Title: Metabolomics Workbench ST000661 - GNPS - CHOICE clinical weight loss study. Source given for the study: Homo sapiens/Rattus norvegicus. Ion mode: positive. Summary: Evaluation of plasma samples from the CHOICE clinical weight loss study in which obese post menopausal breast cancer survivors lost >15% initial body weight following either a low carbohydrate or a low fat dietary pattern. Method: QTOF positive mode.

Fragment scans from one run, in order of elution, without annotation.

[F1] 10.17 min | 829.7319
261.218|2
313.279|2
509.467|2
535.467|3
549.495|3
551.506|7
563.503|2
565.427|2
573.488|11
575.512|2
577.533|2
601.522|9
811.724|10
829.725|100

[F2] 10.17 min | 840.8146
262.253|28
543.411|4
573.491|3
584.555|5
584.587|5
612.614|18
614.650|4
655.567|29
840.821|100

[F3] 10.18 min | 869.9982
263.258|13
264.258|31
264.277|13
275.204|17
547.463|42
569.456|12
575.503|100
587.464|12
589.475|37
601.521|32
613.471|40
613.489|29
614.631|13
851.731|52

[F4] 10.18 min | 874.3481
263.238|4
573.488|5
574.491|8
575.504|55
576.508|100
577.514|5
578.524|3
599.504|32
600.508|63
601.515|6
602.523|6
838.740|3
856.751|30
872.774|3

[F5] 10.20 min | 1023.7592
116.967|11
126.953|5
168.981|4
195.035|100
195.050|29
319.188|3
601.542|8
603.564|8
701.540|17
903.751|28
970.652|10
1023.764|90

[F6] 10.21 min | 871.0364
313.274|7
523.472|34
549.493|6
549.523|6
571.472|10
573.490|100
575.506|22
597.485|32
599.507|72
601.528|7
625.517|18
853.731|37
855.713|10
855.755|8

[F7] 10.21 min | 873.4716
263.238|5
573.488|9
574.491|9
575.504|100
576.508|89
577.519|7
578.521|6
599.504|62
600.508|60
601.520|5
602.522|5
838.739|3
855.744|15
856.748|34

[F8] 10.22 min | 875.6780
574.493|6
575.501|25
576.506|70
577.510|100
578.514|70
579.531|7
580.529|4
599.509|9
600.507|35
601.511|62
602.513|51
603.523|5
857.754|8
858.750|53

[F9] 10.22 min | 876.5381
575.507|35
576.511|86
577.509|100
578.515|100
579.520|25
600.500|30
601.509|81
602.511|57
603.516|26
604.546|14
691.653|13
858.747|20
858.780|27
859.762|25

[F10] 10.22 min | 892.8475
262.254|22
368.389|1
392.391|2
597.491|1
612.609|20
877.735|2
877.756|1
892.849|100

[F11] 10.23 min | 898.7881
245.226|8
261.221|7
263.236|16
265.252|8
337.274|12
339.289|13
599.500|99
600.539|15
601.515|61
602.557|9
863.746|24
881.755|100
895.933|11
898.781|52

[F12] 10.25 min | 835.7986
535.474|5
536.476|9
537.489|54
538.492|92
547.473|7
548.477|15
561.488|51
562.492|100
575.504|45
576.507|100
578.523|10
589.521|7
590.523|17
604.541|6

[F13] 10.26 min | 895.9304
262.253|13
263.254|20
543.476|14
597.481|21
598.490|56
599.504|72
600.510|40
601.520|47
613.482|43
615.499|47
863.759|18
877.736|15
878.728|31
881.758|100

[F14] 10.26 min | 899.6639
263.237|9
575.503|6
576.507|9
599.503|76
600.506|80
601.517|100
602.521|100
603.537|16
604.535|20
626.522|9
864.753|14
881.761|10
882.762|82
896.937|7

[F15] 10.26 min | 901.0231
263.236|7
576.506|7
577.509|7
599.502|36
600.506|77
601.511|97
602.521|100
603.525|94
604.539|16
605.539|16
627.527|8
865.756|14
883.766|80
897.936|7

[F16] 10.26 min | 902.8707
577.511|4
599.500|8
600.506|24
601.512|49
602.518|75
603.525|100
604.530|75
605.534|51
606.543|5
867.764|5
883.770|4
884.768|5
885.773|59
899.935|4

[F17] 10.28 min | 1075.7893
116.968|7
134.980|1
195.036|100
1075.797|65

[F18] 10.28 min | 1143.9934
525.471|3
575.504|1
577.518|2
599.512|1
601.522|5
601.561|1
603.528|2
861.736|10
863.750|5
863.793|2
1108.976|4
1125.984|1
1126.006|1
1143.991|100

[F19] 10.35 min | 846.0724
545.454|22
546.459|12
547.474|63
548.475|100
550.486|16
551.517|6
575.511|10
589.485|8
599.514|39
600.512|72
600.547|7
602.517|18
827.729|13
828.709|35

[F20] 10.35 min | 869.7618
262.254|100
263.256|51
264.272|17
265.270|8
392.388|6
393.394|7
575.498|4
584.576|5
586.600|5
587.602|11
612.613|51
613.611|99
615.622|4
867.094|8

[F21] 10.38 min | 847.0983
263.245|5
265.251|5
547.477|93
548.465|5
548.491|5
549.489|100
551.519|4
573.485|39
575.506|43
575.532|5
600.505|4
601.521|95
603.532|5
829.734|19

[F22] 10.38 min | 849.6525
263.238|3
547.472|4
548.474|6
549.490|4
550.493|7
551.505|28
552.508|48
575.505|52
576.508|100
577.520|2
578.521|4
603.535|4
604.539|9
832.748|2

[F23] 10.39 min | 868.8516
262.254|20
264.268|2
368.398|1
392.387|3
545.490|1
575.505|1
584.586|1
601.520|1
612.610|19
614.611|1
630.615|1
857.748|2
857.775|1
868.851|100

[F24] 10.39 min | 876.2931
263.238|3
265.253|2
574.491|2
575.506|46
576.509|89
577.520|43
578.524|83
601.521|43
602.525|100
603.534|2
604.539|4
840.755|2
858.765|15
873.014|2

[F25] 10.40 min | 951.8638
576.510|11
601.523|27
602.527|44
603.537|22
604.542|41
629.553|21
630.555|45
650.526|12
651.535|25
652.540|66
653.552|27
654.557|59
678.556|11
934.799|100

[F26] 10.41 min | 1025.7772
116.962|2
116.972|4
168.980|7
195.036|100
601.524|13
603.547|8
955.792|16
965.772|24
965.801|5
1025.785|91

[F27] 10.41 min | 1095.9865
195.041|9
575.509|26
599.511|32
602.504|11
797.651|76
798.673|100
839.722|12
839.769|62
878.736|25

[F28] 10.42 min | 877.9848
575.501|12
576.507|47
577.512|88
578.518|100
579.527|74
580.529|56
601.519|8
602.524|42
603.527|85
604.530|77
605.542|5
606.545|4
842.761|4
860.772|23

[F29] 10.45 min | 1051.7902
195.036|70
263.237|20
265.252|19
337.274|13
339.289|18
577.521|15
599.500|80
601.516|96
603.530|100
604.584|12
605.542|18
627.530|17
883.774|32
1051.782|51

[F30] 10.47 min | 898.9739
263.238|3
339.289|2
551.503|4
577.518|3
589.517|2
591.533|2
599.505|64
600.509|6
601.519|100
603.534|5
625.520|3
863.747|3
881.761|35
895.929|2

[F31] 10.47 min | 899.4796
263.238|4
265.251|2
339.291|2
551.502|2
599.503|57
600.505|27
601.519|100
602.524|41
603.539|9
604.536|2
625.516|2
881.762|18
882.767|16
883.782|3

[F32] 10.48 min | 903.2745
599.504|10
600.507|38
601.514|61
602.523|67
603.528|100
604.538|91
605.542|99
606.553|5
607.554|5
628.536|8
629.541|10
867.772|6
885.784|50
899.953|4

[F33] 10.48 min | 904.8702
579.525|3
600.507|11
601.512|29
602.516|52
603.526|66
604.533|78
605.540|100
606.546|69
607.549|44
629.541|5
630.544|7
631.543|6
886.791|5
887.788|50

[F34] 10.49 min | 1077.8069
116.967|7
159.020|2
195.035|100
627.537|2
629.547|12
629.561|5
629.588|5
631.560|5
649.526|5
679.576|4
703.588|2
919.796|2
976.822|2
1077.811|40

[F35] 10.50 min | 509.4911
57.033|2
57.073|2
57.082|1
71.088|2
85.112|1
127.152|2
141.163|2
509.494|100

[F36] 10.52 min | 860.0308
239.236|6
265.253|7
313.274|6
549.484|12
551.501|25
561.528|12
562.528|23
577.519|100
578.536|7
600.511|5
603.537|43
605.550|12
841.770|5
842.768|9

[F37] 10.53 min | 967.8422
59.064|4
59.081|3
591.516|5
600.499|4
601.502|1
617.553|4
619.574|4
620.563|5
623.520|4
651.535|13
668.557|6
882.760|100
949.685|3
967.842|100

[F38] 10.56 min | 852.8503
239.238|1
549.489|2
550.492|6
551.502|20
552.508|44
553.511|44
577.520|24
578.523|85
579.526|100
581.540|1
606.553|5
607.557|6
835.768|2
850.081|2

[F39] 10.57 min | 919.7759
135.117|5
239.236|11
247.242|8
265.251|17
313.273|8
339.288|10
575.499|56
577.515|93
578.536|24
579.528|57
603.530|86
604.574|8
605.542|14
919.769|100

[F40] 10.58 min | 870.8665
264.269|21
392.388|2
549.493|2
571.471|2
573.489|23
575.506|5
576.516|1
586.590|2
597.489|5
599.502|12
601.518|2
614.623|17
853.731|7
870.866|100

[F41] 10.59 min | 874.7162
263.237|3
265.253|1
313.277|2
428.365|2
573.490|2
575.505|91
576.507|11
577.519|96
600.505|6
601.519|100
603.534|7
689.647|4
857.761|15
871.999|2

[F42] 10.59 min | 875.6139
263.237|5
575.506|57
576.508|89
577.520|74
578.522|76
579.536|7
601.518|51
602.523|100
603.538|19
604.544|6
690.652|7
857.755|4
858.763|18
873.003|4

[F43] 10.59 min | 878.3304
239.238|1
263.238|2
265.253|2
575.506|24
576.509|46
577.520|47
578.524|91
579.536|21
580.539|39
603.536|42
604.540|100
605.545|3
606.556|2
860.782|4

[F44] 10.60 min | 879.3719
575.503|12
576.508|47
577.514|70
578.523|78
579.528|96
580.538|43
581.542|38
603.537|22
604.539|83
605.542|100
606.547|4
607.558|3
861.784|6
877.802|3

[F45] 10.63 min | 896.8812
262.254|7
263.237|2
264.270|4
337.276|2
575.505|5
597.490|5
599.504|100
601.519|6
612.609|7
614.623|4
623.504|2
861.734|2
879.746|31
896.878|31

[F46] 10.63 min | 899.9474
263.238|3
264.241|1
337.275|1
339.291|2
578.522|2
599.504|31
600.507|61
601.519|52
602.522|100
603.532|2
604.538|3
864.751|3
882.765|41
896.929|2

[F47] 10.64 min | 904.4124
263.237|3
265.253|3
576.506|2
601.519|36
602.523|67
603.535|55
604.538|100
605.550|33
606.554|61
629.549|2
630.554|3
868.786|2
886.794|11
902.812|2

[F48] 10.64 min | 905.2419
263.237|2
265.252|3
601.520|16
602.524|56
603.529|83
604.539|84
605.543|100
606.555|50
607.557|55
630.553|3
631.559|4
869.787|3
887.798|15
901.942|3

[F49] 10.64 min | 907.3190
577.508|5
601.518|6
602.520|25
603.528|53
604.534|84
605.538|100
606.546|86
607.553|75
608.561|29
609.564|26
623.499|3
631.551|3
889.809|11
904.828|3

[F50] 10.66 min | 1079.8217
116.970|9
134.978|1
152.990|1
195.037|100
550.501|2
651.547|1
1079.819|62

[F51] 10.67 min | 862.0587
561.490|42
562.493|68
563.503|44
564.507|91
575.513|15
576.508|17
577.514|8
588.511|13
590.562|7
601.518|29
602.521|100
603.525|27
604.534|27
844.747|17

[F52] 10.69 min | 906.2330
575.505|8
577.520|8
591.536|14
593.551|8
602.522|25
603.530|69
604.536|87
605.543|96
606.548|100
607.558|44
608.561|39
617.552|8
632.567|8
888.805|13

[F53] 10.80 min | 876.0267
263.237|3
264.240|1
265.253|2
575.504|47
576.508|91
577.519|46
578.523|84
601.519|46
602.524|100
603.533|3
604.537|6
840.752|3
858.764|19
873.009|2

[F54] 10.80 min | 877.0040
263.238|1
265.253|2
575.505|19
576.507|14
577.519|100
578.523|12
579.531|24
601.518|4
602.523|14
603.534|78
605.548|2
859.770|6
874.020|2

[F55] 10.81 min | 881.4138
551.506|3
575.498|9
576.512|4
577.519|48
578.523|80
579.528|100
580.538|62
581.542|64
602.528|4
603.531|25
605.553|16
606.554|62
607.557|88
879.818|3

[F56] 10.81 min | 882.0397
551.500|3
552.507|4
577.520|12
578.524|50
579.529|93
580.534|100
581.542|73
582.546|52
599.505|9
605.552|8
606.555|39
607.558|82
608.561|78
879.044|3

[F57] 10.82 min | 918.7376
265.252|15
267.268|9
339.290|8
341.303|8
575.501|23
577.517|26
603.532|100
605.546|94
606.603|11
607.561|49
619.563|35
631.565|46
904.830|8
918.742|33

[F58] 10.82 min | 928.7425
203.181|6
269.226|7
287.236|12
341.306|13
599.503|12
601.519|60
603.533|16
607.568|100
627.536|77
629.549|69
630.552|8
631.565|64
911.810|44
928.746|32

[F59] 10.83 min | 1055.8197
116.969|4
195.037|83
262.251|3
599.492|6
601.542|5
615.526|11
643.567|6
645.583|10
645.592|7
861.677|4
935.805|4
942.818|4
1038.744|3
1055.833|100

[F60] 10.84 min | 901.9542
263.238|3
265.253|3
339.290|2
340.293|1
599.505|7
600.509|15
601.520|62
602.524|100
603.535|44
604.539|72
628.539|1
866.769|4
884.780|31
898.936|4

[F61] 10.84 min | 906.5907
576.508|9
577.514|6
601.518|3
602.523|6
603.536|42
604.539|100
605.547|77
606.555|81
607.560|51
608.569|31
609.573|14
631.570|4
632.569|11
633.574|6

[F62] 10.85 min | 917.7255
590.514|10
601.516|7
602.522|14
603.535|20
604.539|27
607.559|6
617.552|23
618.551|44
619.572|15
620.567|23
625.520|10
909.794|100
914.870|7
917.722|90

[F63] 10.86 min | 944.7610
491.374|5
517.387|2
529.392|2
599.505|13
601.515|2
613.485|6
617.547|2
629.479|3
631.567|2
645.581|4
647.496|2
647.602|2
893.725|4
944.757|100

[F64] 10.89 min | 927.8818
578.522|18
599.504|19
600.507|40
601.521|18
602.522|30
604.539|21
606.555|21
626.524|12
627.532|36
628.539|66
629.550|45
630.554|100
654.551|17
910.796|86

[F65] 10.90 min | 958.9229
599.503|18
600.508|45
601.511|50
602.524|14
603.526|14
629.548|8
631.561|8
656.572|7
657.578|15
658.585|21
659.594|50
660.602|83
661.606|100
941.847|63

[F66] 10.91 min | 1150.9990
571.474|3
573.492|6
575.505|7
597.491|9
599.503|10
601.520|10
603.538|3
829.731|3
851.718|16
853.732|25
877.732|31
879.746|4
1133.966|3
1150.997|100

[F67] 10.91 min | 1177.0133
573.489|3
575.505|6
597.491|10
599.504|16
601.520|11
603.538|2
623.507|2
855.747|8
877.730|25
879.745|39
881.762|3
903.748|3
1159.987|4
1177.013|100

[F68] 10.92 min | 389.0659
114.953|1
116.969|36
134.979|5
152.989|3
195.037|100
329.010|1
371.054|19
389.066|5

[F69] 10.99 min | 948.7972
491.376|3
599.504|5
601.519|13
602.522|2
603.532|8
615.499|5
631.497|2
649.522|4
651.535|12
773.631|10
879.743|1
897.761|4
931.779|7
948.798|100

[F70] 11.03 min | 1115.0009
561.487|10
575.501|17
577.519|11
603.532|44
605.547|37
631.564|38
633.580|54
635.596|19
659.596|14
815.713|7
817.732|7
841.730|30
855.741|10
1114.997|100

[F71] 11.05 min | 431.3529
116.969|25
163.112|8
164.115|9
165.092|51
166.095|47
167.097|19
177.091|6
178.095|6
192.111|7
195.037|77
205.121|7
206.126|8
237.084|100
413.370|6

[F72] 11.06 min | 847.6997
263.238|4
547.471|47
548.476|83
549.487|58
550.491|100
552.504|3
573.485|18
574.491|40
575.502|17
576.506|35
601.517|40
602.522|97
604.538|4
830.727|24

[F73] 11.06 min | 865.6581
548.474|5
550.488|6
565.517|5
566.525|12
574.491|5
576.508|4
577.517|7
578.523|7
591.532|6
592.538|11
602.522|7
606.552|5
797.632|4
865.652|100

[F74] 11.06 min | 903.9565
265.253|3
339.289|2
576.507|2
601.519|22
602.524|42
603.534|68
604.538|100
605.549|25
606.553|37
623.502|2
630.554|4
868.785|2
886.792|16
900.939|4

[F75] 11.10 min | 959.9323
575.504|7
576.508|10
601.520|56
602.524|88
630.554|7
632.570|7
659.598|46
660.602|94
661.614|49
662.617|100
685.613|6
686.618|14
688.633|6
942.859|23

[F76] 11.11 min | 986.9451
599.504|10
600.509|31
601.514|43
602.524|46
603.527|38
604.541|3
685.616|13
686.619|47
687.625|76
688.634|84
689.637|100
951.866|5
969.876|56
983.771|5

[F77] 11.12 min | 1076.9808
195.037|23
521.458|9
523.474|28
547.472|21
549.491|19
551.507|23
575.506|16
577.522|11
687.631|10
688.633|7
689.639|11
803.724|14
882.759|22
1076.984|100

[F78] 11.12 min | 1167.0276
587.507|4
589.525|4
599.506|8
601.519|8
603.531|4
613.523|7
615.540|2
867.743|14
869.761|15
879.746|5
881.774|4
893.762|25
1149.989|3
1167.028|100

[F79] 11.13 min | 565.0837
116.969|4
195.036|28
252.954|1
268.952|3
295.000|2
310.996|8
329.007|19
353.046|4
371.055|100
565.085|8

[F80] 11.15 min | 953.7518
603.538|8
604.539|12
605.550|4
606.556|3
619.567|3
621.582|3
652.542|4
653.556|7
654.556|15
656.573|6
823.647|5
935.738|4
936.811|18
953.755|100

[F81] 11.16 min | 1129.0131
549.489|3
551.504|4
573.488|13
575.506|30
577.521|19
599.505|17
601.521|11
603.538|5
829.731|13
831.746|5
837.735|3
855.747|59
1111.985|6
1129.015|100

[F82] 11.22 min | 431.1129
116.968|24
134.979|4
152.989|2
165.092|3
166.096|2
195.037|72
237.084|100
431.113|6

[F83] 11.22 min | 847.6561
263.236|4
547.474|49
548.477|87
549.489|61
550.493|100
573.487|19
574.493|39
575.505|16
576.510|36
601.521|42
602.525|96
604.544|5
812.726|4
830.733|26

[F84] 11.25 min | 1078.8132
116.968|7
195.037|100
196.039|18
523.477|31
549.492|67
551.504|66
577.525|23
579.521|10
777.714|15
805.730|18
805.760|17
833.752|17
884.760|20
1078.802|83

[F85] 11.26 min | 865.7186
549.496|5
563.501|7
564.507|15
565.520|21
566.526|47
567.523|5
577.517|19
578.526|34
585.575|6
591.537|21
592.540|37
605.546|6
606.559|10
865.725|100

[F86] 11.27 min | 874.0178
263.238|4
573.490|8
574.493|17
575.505|65
576.508|100
577.520|4
578.522|6
599.505|39
600.509|76
601.520|8
602.523|15
838.738|5
856.750|49
871.003|4

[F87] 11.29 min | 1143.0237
573.492|4
575.505|10
577.517|5
587.505|8
589.521|8
591.540|4
599.506|7
601.515|6
603.535|7
613.525|5
843.746|8
855.736|4
869.763|38
1143.032|100

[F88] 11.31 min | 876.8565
239.238|2
263.237|2
265.253|3
575.505|31
576.508|16
577.519|100
578.525|16
579.531|34
601.521|4
602.524|16
603.535|85
605.548|3
859.773|9
874.018|3

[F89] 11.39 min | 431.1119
116.969|20
134.980|4
152.990|2
165.092|3
166.095|2
195.037|71
237.084|100
431.115|6

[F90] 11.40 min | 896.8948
245.226|1
261.221|2
263.238|4
319.265|1
337.274|3
575.505|11
597.489|9
597.606|2
599.505|100
601.520|9
623.504|4
861.736|4
879.746|43
893.925|2

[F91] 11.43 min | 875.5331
263.238|5
265.254|3
313.274|3
575.506|86
576.509|95
577.521|83
578.524|80
601.521|86
602.525|100
603.536|6
604.538|5
840.755|3
857.764|7
858.761|22
